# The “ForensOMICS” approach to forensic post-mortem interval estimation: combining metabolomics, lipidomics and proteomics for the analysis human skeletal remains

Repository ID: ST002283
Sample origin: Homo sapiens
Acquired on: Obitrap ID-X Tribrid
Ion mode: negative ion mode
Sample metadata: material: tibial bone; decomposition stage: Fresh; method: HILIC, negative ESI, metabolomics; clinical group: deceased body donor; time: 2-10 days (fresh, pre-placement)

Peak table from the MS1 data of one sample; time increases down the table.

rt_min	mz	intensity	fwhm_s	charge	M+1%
8.39	1037.720	3.8e4	6	-	-
8.39	491.323	3.5e4	5	-	-
8.39	787.606	2.9e4	7	-	-
8.40	655.494	9.9e4	6	1	30
8.40	881.669	5.1e4	5	-	-
8.40	770.619	5.1e4	7	-	-
8.40	1095.572	3.5e4	4	-	-
8.40	1036.721	3.4e4	4	-	-
8.40	1035.715	3.0e4	15	-	-
8.42	1060.731	1.0e5	29	-	-
8.42	805.578	9.7e4	5	-	-
8.42	519.388	8.6e4	62	1	46
8.42	1167.919	5.4e4	13	1	111
8.42	625.448	3.4e4	11	-	-
8.43	1095.879	1.3e5	4	1	85
8.43	1020.701	5.8e4	32	-	-
8.43	744.551	4.6e4	5	-	-
8.44	811.618	1.3e5	5	-	-
8.44	899.580	1.3e5	5	1	77
8.44	799.583	1.2e5	6	-	-
8.44	759.575	1.0e5	7	1	52
8.44	893.563	8.1e4	6	1	76
8.44	967.567	6.6e4	5	-	-
8.44	944.727	4.0e4	3	-	-
8.44	895.645	3.1e4	11	-	-
8.45	588.510	5.1e4	5	-	-
8.45	561.345	3.3e4	5	-	-
8.46	955.703	1.3e5	32	-	-
8.46	568.528	1.0e5	5	1	36
8.46	869.626	3.1e4	6	-	-
8.47	825.600	1.5e5	6	1	56
8.47	925.596	1.3e5	6	1	77
8.47	987.565	4.9e4	11	-	-
8.47	974.672	3.7e4	6	1	58
8.48	1121.894	1.1e5	5	1	80
8.48	919.585	8.7e4	7	1	64
8.48	772.374	5.3e4	31	1	63
8.48	847.580	5.2e4	6	1	71
8.48	1028.707	5.1e4	23	-	-
8.48	1089.758	5.0e4	4	-	-
8.48	1088.756	4.5e4	6	-	-
8.48	1057.749	3.9e4	10	-	-
8.48	819.597	3.8e4	5	-	-
8.48	676.392	3.3e4	11	-	-
8.49	851.621	1.1e5	9	1	75
8.49	370.242	3.0e4	15	-	-
8.50	993.582	5.2e4	8	1	51
8.50	813.606	4.5e4	2	-	-
8.50	988.569	3.2e4	4	-	-
8.50	605.334	3.0e4	7	-	-
8.51	627.473	1.6e5	5	1	41
8.51	1034.722	1.3e5	9	1	73
8.51	637.502	1.1e5	7	1	52
8.51	757.559	7.1e4	8	1	45
8.51	1002.702	6.5e4	5	-	-
8.51	875.618	6.1e4	7	-	-
8.51	841.652	5.8e4	5	-	-
8.51	931.681	4.6e4	12	-	-
8.51	396.889	4.1e4	29	-	-
8.51	1010.750	4.0e4	10	-	-
8.51	1056.740	3.9e4	11	-	-
8.51	757.460	3.6e4	33	-	-
8.51	1079.701	3.2e4	9	-	-
8.52	733.551	8.3e4	12	1	40
8.52	653.581	8.2e4	5	1	46
8.52	826.639	4.8e4	5	-	-
8.52	834.653	4.3e4	8	-	-
8.52	583.213	3.4e4	84	-	-
8.52	1071.730	3.3e4	7	-	-
8.52	377.299	3.0e4	5	-	-
8.53	941.710	1.2e5	20	-	-
8.53	832.659	1.1e5	5	-	-
8.53	742.568	6.1e4	10	-	-
8.53	491.399	4.5e4	16	-	-
8.53	862.643	4.0e4	5	-	-
8.53	901.636	3.8e4	7	-	-
8.53	1050.704	3.3e4	7	-	-
8.54	1029.719	1.2e5	36	-	-
8.54	883.644	6.0e4	6	-	-
8.54	907.643	4.7e4	38	-	-
8.54	1055.737	3.7e4	19	-	-
8.54	847.666	3.1e4	6	-	-
8.55	452.920	1.4e5	32	-	-
8.55	680.509	1.3e5	6	-	-
8.55	933.736	9.5e4	24	1	59
8.55	1004.706	8.0e4	33	-	-
8.55	911.677	7.3e4	9	1	80
8.55	452.311	5.7e4	47	-	-
8.55	976.693	4.1e4	4	-	-
8.55	777.493	3.7e4	6	-	-
8.56	1021.715	1.5e5	16	-	-
8.56	440.887	1.3e5	30	-	-
8.56	913.692	1.2e5	21	1	61
8.56	1031.734	1.1e5	45	1	71
8.56	800.622	1.1e5	5	1	72
8.56	674.462	1.0e5	5	1	51
8.56	704.547	8.4e4	4	-	-
8.56	954.648	8.2e4	6	-	-
8.56	903.654	8.0e4	8	-	-
8.56	833.653	7.7e4	17	-	-
